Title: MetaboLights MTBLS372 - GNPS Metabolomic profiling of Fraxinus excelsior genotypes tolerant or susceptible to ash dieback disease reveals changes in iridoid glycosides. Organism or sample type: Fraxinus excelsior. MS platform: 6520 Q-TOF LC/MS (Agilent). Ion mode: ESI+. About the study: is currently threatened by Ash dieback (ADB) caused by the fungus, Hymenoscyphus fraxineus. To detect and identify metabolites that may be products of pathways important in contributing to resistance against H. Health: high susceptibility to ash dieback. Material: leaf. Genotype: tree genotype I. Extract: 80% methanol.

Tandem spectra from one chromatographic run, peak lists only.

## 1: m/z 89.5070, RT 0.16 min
49.0024 999
68.9938 494
49.9955 108
47.0505 100
43.0512 90
77.0385 87
60.9793 73
54.9360 62
56.9868 56
41.0236 53
40.9685 53
69.9941 42
68.9563 38
54.9856 38

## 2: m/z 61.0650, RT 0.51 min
40.4958 999
43.0540 411
41.0409 137
41.0033 97
43.7975 70
41.1565 55
44.6736 47
46.8135 38
43.3392 32
43.3499 31
41.5933 30
43.1941 27

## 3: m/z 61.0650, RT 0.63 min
40.4956 999
43.0556 172
44.0107 86
40.5362 60
43.0777 53
40.5531 51
43.0188 48
50.4157 31
45.0196 27
44.0533 24

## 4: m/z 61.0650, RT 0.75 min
40.4930 999
43.0553 711
41.0412 186
54.9791 120
40.5228 113
41.0063 99
43.0842 95
54.9978 66
43.2922 58
43.1045 53
53.9615 47

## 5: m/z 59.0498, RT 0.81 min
59.0498 999
41.0381 144
40.4935 61
41.0142 39
42.0331 27
44.0204 14
41.6110 13

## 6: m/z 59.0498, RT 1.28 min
59.0495 999
41.0411 163
40.4951 113
44.0261 20
43.0184 17
41.1005 12
43.0523 9
42.0308 6

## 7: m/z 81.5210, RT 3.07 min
42.0349 999
43.0248 64
53.0195 61
62.0281 47
40.9699 46
40.9888 38
61.0086 38
43.0532 33
41.0075 29

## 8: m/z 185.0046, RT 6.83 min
84.9605 999
125.9872 416
97.9689 236
40.9713 104
170.0378 102
83.0345 85
139.0279 85
147.0282 70
81.0370 64
90.9659 61
42.0312 46
144.9988 45
85.0242 44
105.1326 44

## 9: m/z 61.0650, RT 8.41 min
43.0542 999
40.4946 813
43.0160 326
41.0363 216
40.5308 110
41.0554 80
40.9876 77
41.0046 61
40.6733 52
41.0744 44
51.0674 40
43.0952 40
40.5549 34

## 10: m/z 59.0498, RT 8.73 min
59.0498 999
41.0393 165
40.4930 155
42.0366 59
40.5252 18
43.0197 18

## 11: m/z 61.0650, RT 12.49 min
43.0545 999
40.4958 874
42.9635 77
40.5503 65
40.5336 54
43.1008 48
44.4112 42
43.5393 37
46.6864 36
41.7177 35
40.5701 35
48.8719 32

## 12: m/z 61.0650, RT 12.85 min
40.4940 999
43.0523 676
40.9926 353
41.0158 146
41.0352 54
41.5243 41
40.5982 35
40.5458 34

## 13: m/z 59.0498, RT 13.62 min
59.0492 999
41.0398 143
43.0167 45
43.0535 18
42.0303 16
42.0619 9
56.9546 9
41.0690 7
41.9533 5

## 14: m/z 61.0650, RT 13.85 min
40.4938 999
43.0527 708
41.4921 201
42.4876 184
41.0407 170
56.9646 153
44.0134 139
56.9784 121
43.1408 73
40.5518 73
44.0364 64

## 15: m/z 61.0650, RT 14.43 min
40.4941 999
43.0541 674
53.0177 138
43.1964 51
40.5405 42
40.5524 35
40.7238 28
43.1782 24
42.5340 21

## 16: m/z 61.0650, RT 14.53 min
40.4955 999
43.0555 407
41.0387 108
44.0114 79
41.0523 76
40.5393 73
40.5515 67
49.9680 65
40.5908 23
43.1153 23

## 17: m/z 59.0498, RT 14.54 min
59.0491 999
41.0391 121
42.0383 92
40.4946 86
57.0337 53
43.0541 45
43.0178 39
42.0894 13

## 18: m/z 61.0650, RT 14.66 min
40.4965 999
43.0561 923
41.0368 875
44.0545 149
43.1140 120
43.0164 102
41.0760 91
40.5304 87
40.5472 76
43.0909 74
40.8045 69
43.1372 67
51.9805 58
43.1501 48

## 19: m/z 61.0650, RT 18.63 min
43.0559 999
40.4961 747
41.0359 559
56.0299 100
45.0341 58
41.0956 50
40.5423 45
43.4538 45
40.6060 45
56.0796 35
41.0067 35

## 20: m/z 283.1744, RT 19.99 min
89.0598 999
45.0321 603
133.0848 448
99.0416 181
177.1166 77
73.0241 55
73.0671 33
134.0513 24
236.8838 22
221.1246 21

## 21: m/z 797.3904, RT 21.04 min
411.1982 999
409.1805 312
412.1989 179
410.1821 86
413.1592 35

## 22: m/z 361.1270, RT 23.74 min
137.0575 999
165.0520 138
138.0606 104
91.0545 59
137.1604 39
119.0471 29
151.0340 20

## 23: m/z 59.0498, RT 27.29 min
59.0484 999
40.4934 172
41.0383 68
43.0516 49
49.9851 14
44.0107 14
43.4348 13
41.0713 10
42.0315 10

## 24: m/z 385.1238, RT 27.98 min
385.1211 999
353.1001 350
265.0684 214
143.0489 80
69.0720 40
329.1448 38
311.0783 29
283.0493 25
355.0888 22
113.9536 20
315.0923 19
354.1666 19
354.0972 17
266.0661 17

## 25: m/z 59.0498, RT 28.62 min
59.0492 999
40.4936 111
41.0371 61
43.0207 31
42.0382 26
43.0522 19
44.0195 14
41.0689 8

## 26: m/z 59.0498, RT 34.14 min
59.0511 999
43.0179 214
42.0342 113
43.0518 99
44.0113 37
44.0252 25
41.2906 22
43.1611 16

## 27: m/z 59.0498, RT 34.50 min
59.0487 999
43.0183 128
41.0392 114
43.0566 49
42.0344 27
43.1545 17
47.6372 16
57.5214 12
43.3483 11

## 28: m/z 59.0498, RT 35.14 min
59.0501 999
43.0191 709
43.0543 165
42.0435 95
43.1911 32
41.0529 26
42.4060 15
43.1107 15
47.5925 14

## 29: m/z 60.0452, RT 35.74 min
60.0469 999
43.0187 532
42.0367 144
43.0531 86
44.0172 28
43.0774 26
51.5002 18
43.1705 17
42.0887 17
43.3600 16
44.0451 16
43.3372 15

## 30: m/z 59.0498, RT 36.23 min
59.0485 999
43.0172 559
43.0538 84
43.2348 27
43.0999 18
46.6766 15
43.1823 13
48.1234 12

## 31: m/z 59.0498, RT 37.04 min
43.0183 999
59.0501 671
43.0486 156
41.0399 82
44.0469 39
